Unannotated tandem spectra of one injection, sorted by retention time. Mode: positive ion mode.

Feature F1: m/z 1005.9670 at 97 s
317.0784; 0.118 / 372.3602; 0.185 / 406.9629; 0.112 / 452.9854; 0.097 / 488.0815; 0.140 / 500.9130; 0.112 / 566.9576; 0.145 / 578.5236; 0.161 / 586.0119; 0.151 / 700.2698; 0.099 / 718.0334; 0.099 / 724.5626; 0.106 / 737.2334; 0.113 / 742.1034; 0.107 / 754.5179; 0.137 / 807.9874; 0.096 / 815.1259; 0.102 / 823.3039; 0.107 / 909.0225; 0.113 / 943.9975; 0.427 / 987.8365; 0.113 / 1005.9670; 1.000

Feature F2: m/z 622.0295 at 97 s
212.9121; 0.064 / 253.0193; 0.085 / 275.0525; 0.054 / 281.1291; 0.079 / 310.0796; 0.087 / 317.1221; 0.075 / 321.2089; 0.068 / 348.9890; 0.080 / 355.9465; 0.070 / 362.2044; 0.109 / 369.0852; 0.058 / 392.1084; 0.083 / 444.0432; 0.059 / 456.1130; 0.065 / 476.0081; 0.057 / 477.9996; 0.053 / 487.0310; 0.066 / 517.9803; 0.088 / 530.0297; 0.072 / 540.0261; 0.137 / 614.9851; 0.054 / 622.0247; 1.000

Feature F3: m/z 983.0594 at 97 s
208.1064; 0.096 / 301.0362; 0.149 / 311.1458; 0.100 / 313.2018; 0.094 / 424.4791; 0.110 / 445.1765; 0.087 / 469.0562; 0.086 / 523.0453; 0.104 / 537.4512; 0.094 / 571.5045; 0.091 / 595.0385; 0.104 / 599.8213; 0.086 / 639.9244; 0.124 / 640.0399; 0.092 / 794.0172; 0.104 / 801.4003; 0.095 / 808.7753; 0.110 / 922.0046; 1.000 / 923.0173; 0.167 / 924.0376; 0.096 / 926.0380; 0.115 / 939.3798; 0.091

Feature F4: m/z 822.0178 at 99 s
230.9890; 0.155 / 266.1012; 0.148 / 269.1152; 0.142 / 269.1405; 0.114 / 335.0623; 0.129 / 367.0139; 0.124 / 427.0847; 0.223 / 434.9107; 0.116 / 469.3067; 0.127 / 492.0511; 0.122 / 494.8882; 0.170 / 539.0377; 0.152 / 561.0132; 0.137 / 561.5402; 0.120 / 575.0870; 0.208 / 611.4727; 0.148 / 636.5208; 0.230 / 650.0893; 0.133 / 695.0790; 0.131 / 732.9545; 0.139 / 769.0160; 0.135 / 822.0227; 1.000

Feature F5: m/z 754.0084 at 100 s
276.0818; 0.092 / 281.0239; 0.117 / 302.0837; 0.089 / 319.0356; 0.089 / 323.0515; 0.099 / 390.0583; 0.085 / 475.9414; 0.099 / 495.0669; 0.143 / 525.5264; 0.113 / 529.0461; 0.086 / 539.9998; 0.106 / 553.9748; 0.085 / 556.9828; 0.086 / 577.0740; 0.135 / 593.0175; 0.148 / 597.1618; 0.106 / 597.9766; 0.107 / 623.0137; 0.104 / 653.0540; 0.099 / 708.0049; 0.110 / 711.9548; 1.000 / 713.9511; 0.270

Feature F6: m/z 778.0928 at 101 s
307.1353; 0.085 / 317.0561; 0.122 / 369.2023; 0.106 / 449.9653; 0.140 / 463.1571; 0.083 / 473.0990; 0.150 / 483.0648; 0.176 / 494.9948; 0.101 / 510.8221; 0.104 / 528.9665; 0.114 / 537.0999; 0.093 / 577.1170; 0.099 / 615.0113; 0.124 / 619.1686; 0.094 / 638.0139; 0.137 / 653.9763; 0.138 / 661.1190; 0.098 / 674.9383; 0.091 / 693.9902; 1.000 / 694.1528; 0.107 / 694.9723; 0.094 / 739.2537; 0.119

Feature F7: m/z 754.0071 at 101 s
252.1262; 0.184 / 265.0176; 0.118 / 315.8983; 0.154 / 333.0208; 0.136 / 351.0882; 0.167 / 425.0791; 0.103 / 445.0892; 0.131 / 447.9115; 0.145 / 476.9618; 0.122 / 487.0940; 0.135 / 517.9358; 0.171 / 525.9749; 0.105 / 547.5986; 0.108 / 565.5811; 0.136 / 621.4753; 0.166 / 633.0588; 0.135 / 649.0423; 0.102 / 687.8998; 0.110 / 689.9580; 0.107 / 711.4778; 0.166 / 711.9627; 1.000 / 713.9492; 0.476

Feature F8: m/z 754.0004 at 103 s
205.0138; 0.102 / 331.0094; 0.118 / 371.0046; 0.099 / 375.9087; 0.121 / 394.0891; 0.140 / 413.2686; 0.151 / 420.9607; 0.132 / 453.0422; 0.156 / 462.0786; 0.113 / 489.9893; 0.134 / 497.8856; 0.098 / 530.8887; 0.142 / 535.5297; 0.143 / 543.0466; 0.113 / 559.9320; 0.113 / 567.1406; 0.139 / 570.8833; 0.120 / 588.3593; 0.145 / 711.9588; 1.000 / 713.9526; 0.677 / 720.2070; 0.099 / 747.1062; 0.099

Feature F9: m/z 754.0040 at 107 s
323.0374; 0.131 / 328.9899; 0.191 / 351.9987; 0.118 / 361.0357; 0.149 / 382.7451; 0.133 / 384.8946; 0.149 / 408.8865; 0.185 / 435.0179; 0.155 / 436.0608; 0.125 / 454.1274; 0.116 / 458.1101; 0.187 / 479.1323; 0.161 / 498.0824; 0.125 / 528.0699; 0.141 / 587.9660; 0.112 / 592.2805; 0.167 / 612.0099; 0.167 / 630.1099; 0.127 / 633.0343; 0.116 / 711.9563; 1.000 / 712.9661; 0.313 / 713.9520; 0.333

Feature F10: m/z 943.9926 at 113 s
227.0495; 0.104 / 234.1359; 0.105 / 250.9822; 0.111 / 330.0135; 0.100 / 364.0192; 0.116 / 395.9942; 0.119 / 424.4789; 0.107 / 433.4865; 0.074 / 442.4825; 0.085 / 467.1371; 0.126 / 525.1950; 0.077 / 549.1390; 0.114 / 570.9214; 0.087 / 583.0302; 0.086 / 588.8040; 0.100 / 594.4512; 0.094 / 638.1022; 0.074 / 712.9824; 0.111 / 854.0076; 0.089 / 901.9827; 0.149 / 902.0466; 0.126 / 943.9936; 1.000

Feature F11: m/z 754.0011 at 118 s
245.0594; 0.082 / 385.0381; 0.075 / 398.2178; 0.098 / 408.7653; 0.092 / 436.0138; 0.085 / 494.9700; 0.087 / 504.0649; 0.074 / 567.5295; 0.085 / 579.9261; 0.129 / 582.0725; 0.079 / 589.1080; 0.084 / 593.1019; 0.079 / 596.9885; 0.096 / 623.4976; 0.094 / 633.9133; 0.069 / 711.9525; 1.000 / 712.9664; 0.158 / 713.9548; 0.102 / 713.9907; 0.098 / 714.9299; 0.089 / 714.9890; 0.076 / 718.0364; 0.080

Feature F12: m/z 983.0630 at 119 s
227.0475; 0.081 / 314.2046; 0.069 / 398.0947; 0.104 / 399.9212; 0.075 / 424.0330; 0.099 / 434.1567; 0.085 / 442.9914; 0.117 / 485.1623; 0.075 / 579.0239; 0.087 / 595.9767; 0.077 / 626.9627; 0.067 / 627.3315; 0.080 / 636.4951; 0.103 / 655.0190; 0.121 / 656.9709; 0.083 / 713.0569; 0.066 / 733.8218; 0.078 / 800.4597; 0.075 / 922.0104; 1.000 / 923.0178; 0.261 / 923.9968; 0.078 / 943.9940; 0.083

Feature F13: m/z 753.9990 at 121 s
264.0880; 0.115 / 271.9923; 0.125 / 297.1543; 0.156 / 308.0728; 0.110 / 323.1261; 0.141 / 337.1055; 0.103 / 426.0442; 0.103 / 435.5304; 0.103 / 436.1105; 0.115 / 455.9576; 0.129 / 466.0692; 0.101 / 520.1020; 0.110 / 539.9138; 0.090 / 543.0209; 0.106 / 560.9967; 0.094 / 561.9172; 0.114 / 566.9285; 0.099 / 579.9439; 0.196 / 711.9568; 1.000 / 712.9713; 0.204 / 713.9483; 0.344 / 714.9644; 0.164

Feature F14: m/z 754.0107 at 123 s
233.9933; 0.271 / 279.0151; 0.174 / 312.9749; 0.162 / 313.0584; 0.260 / 325.0475; 0.156 / 388.0320; 0.208 / 401.3281; 0.189 / 406.4944; 0.143 / 428.0091; 0.177 / 453.9681; 0.126 / 472.9414; 0.187 / 490.0512; 0.143 / 491.5385; 0.153 / 523.0401; 0.214 / 563.0051; 0.143 / 582.0899; 0.137 / 706.0002; 0.160 / 708.0201; 0.128 / 711.9570; 1.000 / 712.1125; 0.145 / 712.9880; 0.153 / 713.9489; 0.330

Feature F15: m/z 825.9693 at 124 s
247.8872; 0.056 / 249.9669; 0.068 / 313.0667; 0.054 / 318.1270; 0.073 / 369.1604; 0.058 / 375.0379; 0.048 / 445.4869; 0.064 / 479.4544; 0.055 / 481.9576; 0.069 / 493.1182; 0.053 / 495.9593; 0.051 / 508.9665; 0.057 / 530.4964; 0.053 / 555.9954; 0.068 / 560.5038; 0.059 / 579.2544; 0.061 / 631.0068; 0.054 / 647.2466; 0.049 / 663.0262; 0.057 / 673.1641; 0.065 / 822.0139; 0.109 / 825.9692; 1.000

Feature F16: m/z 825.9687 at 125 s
298.0197; 0.088 / 338.9785; 0.054 / 375.0197; 0.044 / 398.9529; 0.052 / 401.0365; 0.072 / 407.9496; 0.042 / 409.0305; 0.050 / 439.4699; 0.107 / 460.9992; 0.047 / 496.0250; 0.048 / 503.2411; 0.050 / 532.8597; 0.045 / 548.6017; 0.062 / 588.1021; 0.073 / 593.4004; 0.058 / 637.0345; 0.051 / 643.0465; 0.047 / 655.9932; 0.058 / 693.9367; 0.048 / 748.9961; 0.055 / 822.0090; 0.058 / 825.9701; 1.000

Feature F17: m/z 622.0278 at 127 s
272.0789; 0.195 / 275.0376; 0.096 / 282.9667; 0.090 / 285.1685; 0.146 / 295.1243; 0.122 / 300.9648; 0.090 / 335.9214; 0.128 / 338.9721; 0.141 / 354.9495; 0.119 / 360.9457; 0.228 / 365.0700; 0.102 / 373.1530; 0.125 / 391.1369; 0.113 / 413.0658; 0.122 / 446.4933; 0.140 / 456.0682; 0.102 / 469.0718; 0.096 / 524.1552; 0.095 / 527.0679; 0.084 / 540.0035; 0.191 / 608.1812; 0.084 / 622.0262; 1.000

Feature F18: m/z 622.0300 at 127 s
187.0147; 0.156 / 231.1087; 0.086 / 232.0512; 0.121 / 239.1280; 0.088 / 279.1004; 0.092 / 299.1125; 0.195 / 305.0758; 0.132 / 306.0063; 0.137 / 306.9400; 0.086 / 313.1234; 0.101 / 318.8350; 0.109 / 363.0895; 0.125 / 391.0597; 0.083 / 404.1707; 0.118 / 415.9756; 0.097 / 472.9514; 0.091 / 476.0100; 0.147 / 517.1313; 0.109 / 539.9943; 0.122 / 558.0093; 0.196 / 594.0991; 0.091 / 622.0310; 1.000

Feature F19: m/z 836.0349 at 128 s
187.0588; 0.132 / 223.0522; 0.149 / 239.0934; 0.135 / 249.0580; 0.125 / 301.1393; 0.115 / 327.0774; 0.115 / 386.0819; 0.135 / 426.9369; 0.135 / 431.1482; 0.117 / 444.4852; 0.144 / 456.0832; 0.117 / 494.5770; 0.141 / 501.9498; 0.146 / 505.1281; 0.117 / 515.5558; 0.139 / 696.0092; 0.120 / 723.8762; 0.151 / 733.1475; 0.172 / 739.1016; 0.120 / 808.0020; 1.000 / 823.0629; 0.129 / 836.0452; 0.731

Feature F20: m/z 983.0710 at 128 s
205.1068; 0.163 / 241.1364; 0.130 / 255.1221; 0.158 / 339.1332; 0.163 / 363.0589; 0.130 / 395.0887; 0.118 / 422.0544; 0.133 / 461.4812; 0.188 / 484.0315; 0.149 / 494.5509; 0.172 / 523.0134; 0.168 / 613.9056; 0.119 / 643.0237; 0.154 / 659.4818; 0.125 / 689.0389; 0.116 / 694.1083; 0.118 / 776.9144; 0.125 / 782.1038; 0.179 / 816.1289; 0.156 / 921.9156; 0.114 / 922.0005; 1.000 / 923.0157; 0.423

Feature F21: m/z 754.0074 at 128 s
314.1165; 0.172 / 345.1936; 0.133 / 354.9878; 0.096 / 358.9900; 0.129 / 395.2907; 0.109 / 412.0833; 0.107 / 432.9983; 0.141 / 435.1192; 0.121 / 446.1228; 0.131 / 470.4395; 0.139 / 521.5444; 0.117 / 526.1243; 0.129 / 544.0382; 0.137 / 559.9259; 0.110 / 561.5148; 0.115 / 574.6180; 0.120 / 613.5621; 0.150 / 711.9554; 1.000 / 712.9756; 0.248 / 713.0176; 0.107 / 713.9639; 0.280 / 715.9624; 0.139

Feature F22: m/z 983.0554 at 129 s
344.0533; 0.106 / 398.1562; 0.151 / 399.0370; 0.164 / 451.1110; 0.131 / 462.1201; 0.156 / 483.0132; 0.110 / 535.9596; 0.114 / 537.5767; 0.114 / 544.5269; 0.136 / 579.8306; 0.112 / 592.0833; 0.129 / 603.0383; 0.117 / 619.5267; 0.183 / 680.9760; 0.151 / 711.1467; 0.110 / 751.9780; 0.117 / 867.5328; 0.123 / 906.0277; 0.114 / 922.0150; 1.000 / 922.0864; 0.139 / 923.0447; 0.470 / 943.9849; 0.284

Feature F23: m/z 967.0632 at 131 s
225.1216; 0.168 / 236.1010; 0.162 / 249.0253; 0.147 / 264.1362; 0.209 / 343.1392; 0.125 / 373.0794; 0.143 / 480.4847; 0.153 / 513.1147; 0.151 / 532.3474; 0.182 / 547.3873; 0.157 / 615.0403; 0.153 / 619.3835; 0.125 / 628.9507; 0.131 / 635.1044; 0.147 / 713.9836; 0.129 / 724.1146; 0.143 / 735.8799; 0.137 / 781.9485; 0.127 / 801.0181; 0.155 / 871.2097; 0.131 / 893.0261; 0.157 / 922.0074; 1.000

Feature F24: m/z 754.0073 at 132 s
261.1187; 0.178 / 327.0444; 0.106 / 328.9675; 0.091 / 400.9767; 0.174 / 419.0415; 0.122 / 427.0325; 0.150 / 453.0348; 0.097 / 469.9303; 0.134 / 475.9722; 0.099 / 490.5267; 0.122 / 491.9142; 0.106 / 504.5984; 0.096 / 512.9719; 0.108 / 513.0656; 0.106 / 515.9833; 0.139 / 516.1025; 0.091 / 559.2212; 0.124 / 563.0804; 0.100 / 630.1339; 0.096 / 711.9562; 1.000 / 712.9550; 0.277 / 713.9415; 0.201

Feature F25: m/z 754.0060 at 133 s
250.9760; 0.130 / 281.0518; 0.165 / 297.1113; 0.106 / 337.1021; 0.109 / 343.1206; 0.131 / 391.1150; 0.112 / 393.9679; 0.175 / 460.9754; 0.103 / 465.0266; 0.105 / 467.9225; 0.108 / 501.1378; 0.114 / 511.0685; 0.126 / 519.5312; 0.123 / 526.2175; 0.136 / 531.9422; 0.125 / 553.1566; 0.115 / 581.1417; 0.122 / 599.9446; 0.198 / 711.9592; 1.000 / 712.9594; 0.384 / 713.9541; 0.223 / 714.0038; 0.139

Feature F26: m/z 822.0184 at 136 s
227.0904; 0.156 / 255.0601; 0.191 / 255.0957; 0.162 / 273.1389; 0.180 / 296.1631; 0.160 / 309.1806; 0.202 / 345.0465; 0.158 / 367.0592; 0.158 / 384.8981; 0.189 / 388.9430; 0.136 / 402.2063; 0.162 / 437.0489; 0.200 / 450.8904; 0.138 / 453.0040; 0.182 / 467.1757; 0.178 / 471.0076; 0.160 / 482.8698; 0.193 / 508.0073; 0.250 / 535.5049; 0.173 / 609.1384; 0.215 / 660.5238; 0.252 / 822.0122; 1.000

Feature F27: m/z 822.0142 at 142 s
179.0673; 0.288 / 213.1103; 0.181 / 275.0685; 0.196 / 295.0674; 0.265 / 301.0649; 0.166 / 390.1427; 0.217 / 396.1661; 0.173 / 407.1076; 0.273 / 470.0897; 0.173 / 514.6179; 0.214 / 562.0159; 0.171 / 569.2086; 0.212 / 574.9788; 0.191 / 587.1127; 0.202 / 596.6078; 0.189 / 603.1710; 0.299 / 615.0297; 0.184 / 646.9852; 0.171 / 740.0659; 0.191 / 763.4944; 0.186 / 784.9679; 0.173 / 822.0151; 1.000

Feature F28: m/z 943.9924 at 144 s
269.0808; 0.242 / 354.1381; 0.187 / 372.9861; 0.172 / 395.4761; 0.168 / 424.4707; 0.172 / 442.4794; 0.152 / 507.1467; 0.150 / 507.5043; 0.223 / 511.0385; 0.167 / 512.1248; 0.156 / 531.5479; 0.209 / 550.0804; 0.203 / 609.6272; 0.146 / 645.0103; 0.256 / 660.1507; 0.181 / 684.6396; 0.189 / 687.2177; 0.170 / 733.9799; 0.179 / 759.0421; 0.154 / 785.0867; 0.168 / 901.9971; 0.170 / 943.9868; 1.000

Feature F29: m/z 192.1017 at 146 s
174.0911; 0.151 / 192.1013; 1.000

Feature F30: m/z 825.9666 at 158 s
239.0623; 0.055 / 263.0542; 0.057 / 279.0922; 0.081 / 288.9881; 0.059 / 353.0762; 0.058 / 393.0121; 0.054 / 423.1303; 0.074 / 436.0797; 0.064 / 438.0453; 0.059 / 457.0881; 0.057 / 501.1509; 0.054 / 510.1474; 0.055 / 538.1528; 0.063 / 560.5531; 0.073 / 566.0710; 0.057 / 572.0905; 0.058 / 581.9871; 0.055 / 673.9182; 0.057 / 675.1671; 0.056 / 693.9481; 0.078 / 823.0047; 0.075 / 825.9630; 1.000

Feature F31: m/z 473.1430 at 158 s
196.0922; 0.088 / 203.0717; 0.144 / 221.0820; 0.083 / 223.0804; 0.116 / 232.0276; 0.121 / 233.0517; 0.111 / 237.1799; 0.081 / 240.9990; 0.108 / 241.1175; 0.092 / 250.1078; 0.085 / 257.0972; 0.097 / 271.0242; 0.079 / 276.0728; 0.101 / 284.0922; 0.095 / 284.2258; 0.092 / 299.0673; 0.100 / 299.1414; 0.113 / 301.0725; 1.000 / 302.0792; 0.145 / 302.1145; 0.089 / 353.0947; 0.079 / 471.1721; 0.163

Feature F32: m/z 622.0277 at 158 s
218.0637; 0.145 / 253.0697; 0.168 / 287.0088; 0.134 / 289.0837; 0.131 / 301.0826; 0.149 / 329.1200; 0.174 / 340.1862; 0.182 / 341.0575; 0.165 / 348.0923; 0.131 / 365.0518; 0.161 / 365.1024; 0.160 / 377.1083; 0.152 / 389.0710; 0.152 / 401.1190; 0.139 / 403.9853; 0.145 / 410.0549; 0.129 / 414.2086; 0.131 / 437.0420; 0.158 / 540.0037; 0.141 / 543.1376; 0.139 / 584.1637; 0.149 / 622.0289; 1.000

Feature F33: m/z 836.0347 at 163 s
228.0611; 0.228 / 239.0524; 0.146 / 243.1085; 0.144 / 315.0060; 0.283 / 345.0279; 0.167 / 411.1297; 0.175 / 427.4757; 0.150 / 466.1310; 0.154 / 500.2019; 0.224 / 511.1972; 0.150 / 512.1309; 0.163 / 543.0761; 0.154 / 552.0509; 0.154 / 557.2858; 0.152 / 560.0058; 0.222 / 563.0709; 0.159 / 605.0369; 0.241 / 637.0582; 0.199 / 643.9984; 0.173 / 668.1815; 0.148 / 808.0192; 0.564 / 836.0322; 1.000

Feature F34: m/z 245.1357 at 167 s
165.1250; 0.071 / 178.0441; 0.098 / 191.0349; 0.087 / 230.1117; 0.083 / 245.1365; 1.000

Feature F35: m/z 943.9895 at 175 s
207.0532; 0.165 / 297.1194; 0.153 / 402.1725; 0.169 / 424.9730; 0.283 / 454.5249; 0.173 / 471.2041; 0.145 / 478.1719; 0.210 / 530.5808; 0.183 / 603.1450; 0.175 / 612.6440; 0.220 / 619.1464; 0.159 / 621.0021; 0.151 / 627.1799; 0.149 / 669.0889; 0.147 / 691.2548; 0.198 / 727.2279; 0.159 / 730.2620; 0.196 / 747.2241; 0.159 / 793.5229; 0.169 / 831.6155; 0.179 / 841.0555; 0.208 / 943.9877; 1.000

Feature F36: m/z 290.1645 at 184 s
178.0938; 0.532 / 184.0708; 0.851 / 188.9867; 0.504 / 191.1049; 0.610 / 207.1155; 0.652 / 208.1795; 0.759 / 213.0523; 0.794 / 219.0914; 0.858 / 230.1464; 0.574 / 233.0899; 0.517 / 244.1652; 0.496 / 246.0761; 0.645 / 247.0173; 0.688 / 256.0176; 0.560 / 257.1388; 0.695 / 258.1178; 0.759 / 259.1299; 0.539 / 260.1618; 0.695 / 263.0516; 0.617 / 272.2036; 0.532 / 273.0301; 1.000 / 288.2662; 0.574

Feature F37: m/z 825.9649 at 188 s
277.1082; 0.077 / 290.0500; 0.070 / 362.1413; 0.074 / 439.2002; 0.067 / 465.2583; 0.069 / 501.5826; 0.081 / 509.1534; 0.066 / 521.8824; 0.067 / 524.1183; 0.070 / 531.1350; 0.079 / 535.3013; 0.066 / 551.1832; 0.066 / 578.7015; 0.085 / 579.0952; 0.069 / 623.6577; 0.087 / 666.1337; 0.071 / 674.1320; 0.080 / 724.9764; 0.082 / 761.2805; 0.067 / 813.3395; 0.073 / 822.0205; 0.083 / 825.9642; 1.000

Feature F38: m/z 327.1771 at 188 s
173.0333; 0.217 / 177.0633; 0.150 / 179.0616; 0.223 / 187.0368; 0.134 / 205.1199; 0.233 / 216.0839; 0.166 / 219.0394; 0.148 / 220.0314; 0.212 / 227.0301; 0.168 / 243.1697; 0.160 / 245.0644; 0.140 / 245.1507; 0.225 / 258.0674; 0.163 / 260.0373; 0.156 / 261.1722; 0.148 / 265.1821; 0.215 / 266.1782; 0.156 / 279.0724; 0.182 / 284.1248; 0.134 / 293.1148; 0.241 / 325.1734; 0.184 / 327.1757; 1.000

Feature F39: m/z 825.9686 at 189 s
227.1675; 0.135 / 230.1238; 0.153 / 245.1212; 0.144 / 276.1153; 0.104 / 311.2076; 0.142 / 313.1068; 0.104 / 344.0773; 0.101 / 346.1603; 0.108 / 355.0005; 0.103 / 369.1224; 0.126 / 383.0847; 0.109 / 394.9043; 0.107 / 404.1626; 0.113 / 410.1961; 0.151 / 411.1898; 0.121 / 422.2063; 0.121 / 481.2596; 0.126 / 527.1162; 0.104 / 605.1725; 0.111 / 694.6430; 0.103 / 703.2596; 0.140 / 825.9658; 1.000

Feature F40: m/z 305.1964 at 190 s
183.0673; 0.101 / 183.1085; 0.125 / 194.1291; 0.122 / 201.1376; 0.120 / 201.1595; 0.105 / 206.0551; 0.103 / 208.1316; 0.114 / 219.1287; 0.122 / 229.0128; 0.305 / 244.0584; 0.166 / 247.0253; 0.254 / 257.0078; 0.245 / 259.0253; 0.151 / 263.0898; 0.116 / 265.0274; 0.094 / 275.0276; 0.281 / 276.0206; 0.145 / 285.0013; 0.194 / 286.0093; 0.130 / 288.1562; 0.103 / 303.0111; 1.000 / 303.1731; 0.103

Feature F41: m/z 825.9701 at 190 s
223.0964; 0.074 / 232.0172; 0.077 / 289.2221; 0.066 / 355.1628; 0.086 / 382.1416; 0.081 / 433.6539; 0.075 / 495.1108; 0.069 / 522.0515; 0.065 / 585.2647; 0.067 / 589.1599; 0.081 / 614.1266; 0.066 / 614.2363; 0.081 / 616.0486; 0.066 / 624.1678; 0.067 / 626.1820; 0.072 / 651.2073; 0.069 / 656.2805; 0.089 / 678.5639; 0.077 / 701.0876; 0.073 / 702.7511; 0.067 / 822.0081; 0.100 / 825.9661; 1.000

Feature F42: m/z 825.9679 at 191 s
227.0121; 0.189 / 253.1026; 0.143 / 341.1873; 0.114 / 347.0948; 0.178 / 370.0448; 0.124 / 383.1877; 0.112 / 469.1029; 0.135 / 506.1285; 0.124 / 519.0628; 0.117 / 530.1299; 0.228 / 531.1914; 0.121 / 533.1492; 0.127 / 539.0964; 0.149 / 540.1470; 0.120 / 573.1873; 0.123 / 620.0800; 0.124 / 645.6743; 0.144 / 713.2114; 0.112 / 747.6669; 0.169 / 752.2802; 0.139 / 822.0068; 0.127 / 825.9720; 1.000

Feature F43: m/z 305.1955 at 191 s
175.0381; 0.148 / 177.1670; 0.148 / 178.0294; 0.210 / 199.1125; 0.128 / 205.0307; 0.133 / 219.0231; 0.130 / 229.0133; 0.146 / 233.1527; 0.207 / 237.1107; 0.130 / 238.0887; 0.124 / 241.0117; 0.375 / 246.0339; 0.121 / 247.0194; 0.215 / 257.0107; 0.680 / 258.0079; 0.174 / 259.0109; 0.210 / 275.0165; 1.000 / 277.0168; 0.152 / 285.0043; 0.513 / 286.0107; 0.297 / 301.0377; 0.133 / 303.0129; 0.979

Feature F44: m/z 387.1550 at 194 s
187.1113; 0.219 / 191.0504; 0.176 / 193.0711; 0.188 / 199.1081; 0.170 / 213.0405; 0.162 / 219.1679; 0.205 / 261.1236; 0.159 / 266.0558; 0.162 / 267.0748; 0.174 / 267.1671; 0.168 / 269.0807; 1.000 / 271.0941; 0.248 / 286.1030; 0.215 / 286.1511; 0.300 / 300.0392; 0.193 / 325.0510; 0.186 / 326.0701; 0.234 / 328.1125; 0.263 / 328.1944; 0.161 / 328.2250; 0.174 / 329.1358; 0.178 / 350.1434; 0.162

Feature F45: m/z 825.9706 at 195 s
180.0667; 0.083 / 255.1101; 0.089 / 310.0495; 0.083 / 347.0782; 0.086 / 395.1285; 0.113 / 424.0534; 0.095 / 447.0833; 0.086 / 451.1725; 0.090 / 452.6922; 0.111 / 468.1088; 0.112 / 469.1418; 0.079 / 476.0781; 0.084 / 481.0583; 0.086 / 482.1921; 0.080 / 530.0719; 0.088 / 580.1396; 0.083 / 588.3638; 0.100 / 677.2062; 0.083 / 696.1680; 0.081 / 740.6177; 0.098 / 808.2766; 0.101 / 825.9672; 1.000

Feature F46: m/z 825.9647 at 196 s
257.1490; 0.067 / 314.1337; 0.066 / 350.0965; 0.068 / 358.1832; 0.063 / 383.1479; 0.064 / 429.0721; 0.061 / 429.2085; 0.058 / 434.5268; 0.069 / 447.2320; 0.064 / 465.1636; 0.059 / 474.0843; 0.058 / 479.1342; 0.075 / 497.1987; 0.069 / 530.0967; 0.079 / 531.2973; 0.065 / 553.1116; 0.065 / 609.1646; 0.060 / 635.5741; 0.058 / 652.1847; 0.067 / 717.1620; 0.057 / 736.4948; 0.084 / 825.9662; 1.000

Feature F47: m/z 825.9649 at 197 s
261.0811; 0.104 / 285.1145; 0.153 / 317.0355; 0.099 / 325.1506; 0.079 / 385.1304; 0.080 / 395.2028; 0.101 / 408.1752; 0.078 / 451.2575; 0.081 / 483.0429; 0.091 / 496.6919; 0.085 / 498.6721; 0.109 / 499.2020; 0.086 / 499.2578; 0.098 / 515.2159; 0.094 / 542.0267; 0.085 / 559.2732; 0.097 / 693.9622; 0.154 / 695.9248; 0.112 / 704.1916; 0.083 / 777.1346; 0.088 / 822.0000; 0.111 / 825.9646; 1.000

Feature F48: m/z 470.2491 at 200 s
184.0729; 1.000 / 190.0510; 0.110 / 202.0495; 0.125 / 203.0179; 0.095 / 211.0715; 0.175 / 222.0769; 0.117 / 227.0887; 0.096 / 295.1791; 0.113 / 297.0489; 0.108 / 303.1917; 0.089 / 319.0511; 0.116 / 322.0659; 0.198 / 361.0182; 0.114 / 385.2363; 0.092 / 406.0579; 0.093 / 406.1039; 0.120 / 420.1474; 0.100 / 455.2637; 0.093 / 467.2509; 0.099 / 468.2301; 0.117 / 468.3140; 0.415 / 470.2486; 0.090

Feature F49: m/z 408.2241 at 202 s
175.0638; 0.130 / 197.0586; 0.134 / 200.0789; 0.125 / 221.1102; 0.143 / 229.0846; 0.152 / 237.0367; 0.181 / 239.1039; 0.138 / 245.0186; 0.137 / 246.0792; 0.210 / 247.0916; 0.213 / 265.1148; 0.189 / 272.1710; 0.131 / 276.1827; 1.000 / 278.0113; 0.130 / 287.0684; 0.156 / 310.0236; 0.136 / 317.9920; 0.140 / 329.0185; 0.176 / 331.1213; 0.146 / 355.1927; 0.160 / 360.1016; 0.173 / 385.1027; 0.141

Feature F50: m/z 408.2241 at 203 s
181.0778; 0.116 / 183.1135; 0.092 / 211.1073; 0.110 / 214.0435; 0.091 / 215.0566; 0.095 / 228.0294; 0.102 / 228.1336; 0.104 / 234.0462; 0.125 / 276.1786; 1.000 / 277.1830; 0.393 / 282.0962; 0.117 / 290.1807; 0.093 / 293.1046; 0.114 / 295.1151; 0.110 / 299.0881; 0.101 / 300.1023; 0.103 / 314.2204; 0.093 / 316.1717; 0.151 / 336.1768; 0.092 / 339.2335; 0.099 / 372.1681; 0.099 / 377.1159; 0.107

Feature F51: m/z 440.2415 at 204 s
174.0492; 0.123 / 181.0589; 0.204 / 184.0739; 1.000 / 186.1067; 0.149 / 203.1203; 0.136 / 204.1119; 0.150 / 211.0378; 0.122 / 233.1203; 0.127 / 233.1895; 0.151 / 252.0096; 0.156 / 252.1133; 0.126 / 254.1181; 0.125 / 268.0328; 0.145 / 284.0195; 0.128 / 314.0310; 0.135 / 329.1230; 0.137 / 344.2957; 0.165 / 378.1377; 0.126 / 384.2188; 0.176 / 391.2181; 0.159 / 422.2043; 0.181 / 422.2482; 0.139

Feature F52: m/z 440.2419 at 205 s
171.0887; 0.198 / 181.1120; 0.178 / 184.0728; 1.000 / 197.1204; 0.178 / 234.0332; 0.175 / 236.0223; 0.158 / 247.0685; 0.158 / 248.1265; 0.193 / 257.0692; 0.156 / 259.1589; 0.165 / 262.0168; 0.180 / 287.1648; 0.160 / 295.1544; 0.216 / 313.1731; 0.218 / 321.0577; 0.164 / 341.0284; 0.165 / 349.2000; 0.178 / 392.2033; 0.189 / 407.1697; 0.169 / 424.2005; 0.184 / 438.2531; 0.160 / 440.2428; 0.466

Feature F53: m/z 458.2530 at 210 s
184.0722; 1.000 / 185.0752; 0.122 / 215.1802; 0.110 / 219.0599; 0.092 / 221.0071; 0.092 / 228.0285; 0.096 / 235.0857; 0.125 / 245.0667; 0.092 / 269.1160; 0.149 / 269.1501; 0.105 / 273.1057; 0.093 / 277.0722; 0.098 / 285.1289; 0.110 / 293.9943; 0.094 / 303.1658; 0.109 / 307.2148; 0.092 / 313.1171; 0.098 / 317.1050; 0.104 / 352.2079; 0.112 / 355.1164; 0.116 / 403.2055; 0.092 / 456.2392; 0.190

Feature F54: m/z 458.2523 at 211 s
175.0309; 0.058 / 184.0730; 1.000 / 185.0757; 0.086 / 197.1335; 0.104 / 213.1579; 0.065 / 221.1195; 0.056 / 228.1198; 0.095 / 237.1226; 0.057 / 253.1175; 0.105 / 267.0923; 0.069 / 281.0994; 0.056 / 293.1210; 0.066 / 311.0869; 0.094 / 323.2071; 0.056 / 326.0974; 0.059 / 331.2202; 0.068 / 360.1565; 0.054 / 380.0145; 0.053 / 400.2125; 0.053 / 455.2503; 0.059 / 455.3088; 0.099 / 456.1603; 0.053

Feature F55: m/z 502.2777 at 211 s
184.0725; 1.000 / 185.1115; 0.086 / 187.0744; 0.066 / 187.1143; 0.127 / 201.1420; 0.064 / 211.1216; 0.068 / 229.0693; 0.064 / 288.2036; 0.089 / 289.0616; 0.064 / 324.2039; 0.076 / 325.1842; 0.082 / 326.0779; 0.068 / 335.1580; 0.081 / 342.1663; 0.072 / 364.2370; 0.070 / 367.1476; 0.069 / 371.1455; 0.066 / 410.2479; 0.072 / 481.3083; 0.069 / 484.2185; 0.080 / 500.3477; 0.109 / 502.2775; 0.141

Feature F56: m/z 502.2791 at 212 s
177.0833; 0.176 / 184.0730; 1.000 / 184.0986; 0.319 / 226.0517; 0.174 / 236.0550; 0.184 / 260.1672; 0.212 / 261.1631; 0.204 / 267.0647; 0.217 / 280.0805; 0.178 / 281.1894; 0.174 / 293.0627; 0.193 / 306.1510; 0.174 / 321.1844; 0.178 / 327.1418; 0.197 / 337.2077; 0.178 / 340.1228; 0.191 / 346.1497; 0.176 / 357.0947; 0.197 / 388.0315; 0.182 / 418.1656; 0.174 / 470.2653; 0.180 / 500.3040; 0.510

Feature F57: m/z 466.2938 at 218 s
175.0736; 0.055 / 201.0673; 0.055 / 203.1038; 0.053 / 207.1422; 0.051 / 217.0814; 0.061 / 227.1762; 0.051 / 231.1081; 0.109 / 249.0754; 0.052 / 261.1450; 0.055 / 275.0982; 0.054 / 281.1406; 0.071 / 282.1600; 0.051 / 283.0795; 0.106 / 283.1414; 0.097 / 285.0912; 0.061 / 300.1260; 0.067 / 331.1593; 0.061 / 340.1443; 0.055 / 397.1539; 0.055 / 436.2869; 0.060 / 464.1973; 0.070 / 466.2924; 1.000

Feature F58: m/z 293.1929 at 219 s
178.0484; 0.180 / 184.0660; 0.151 / 184.1130; 0.176 / 191.1054; 0.203 / 193.1248; 0.160 / 194.0852; 0.252 / 195.0876; 0.178 / 201.1655; 0.206 / 203.1772; 0.178 / 211.0640; 0.231 / 214.1188; 0.190 / 227.1008; 0.174 / 230.1067; 1.000 / 245.1469; 0.218 / 248.1208; 0.266 / 257.1194; 0.444 / 259.1367; 0.208 / 261.1315; 0.194 / 262.1064; 0.199 / 264.0859; 0.243 / 284.1583; 0.162 / 288.1103; 0.178

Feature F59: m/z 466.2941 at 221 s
170.0693; 0.044 / 202.0703; 0.041 / 231.1089; 0.039 / 252.0762; 0.042 / 252.1165; 0.059 / 258.1529; 0.048 / 279.1138; 0.049 / 292.1234; 0.040 / 308.1304; 0.044 / 312.1295; 0.048 / 318.1117; 0.042 / 326.1905; 0.058 / 336.0067; 0.042 / 351.1882; 0.038 / 354.2105; 0.039 / 377.1554; 0.052 / 403.1049; 0.055 / 434.3031; 0.043 / 448.2447; 0.046 / 463.2140; 0.046 / 464.2769; 0.076 / 466.2952; 1.000

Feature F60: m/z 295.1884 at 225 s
165.0779; 0.115 / 172.0827; 0.079 / 179.0902; 0.145 / 183.1167; 0.069 / 190.0795; 0.070 / 197.0617; 0.136 / 199.1102; 0.071 / 202.1070; 0.147 / 205.0983; 0.084 / 211.1516; 0.083 / 226.0976; 0.084 / 229.1134; 0.075 / 230.0858; 0.075 / 248.0568; 0.109 / 248.1000; 0.098 / 250.0958; 0.068 / 251.1419; 0.073 / 256.0997; 0.067 / 263.1760; 0.068 / 265.1975; 0.079 / 293.1779; 0.104 / 295.1852; 1.000

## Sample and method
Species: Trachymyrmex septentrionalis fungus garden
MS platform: maXis
This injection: material: fungus garden; extract: dichloromethane/methanol; method: C18 reversed phase, ESI, maXis Q-TOF
Dataset: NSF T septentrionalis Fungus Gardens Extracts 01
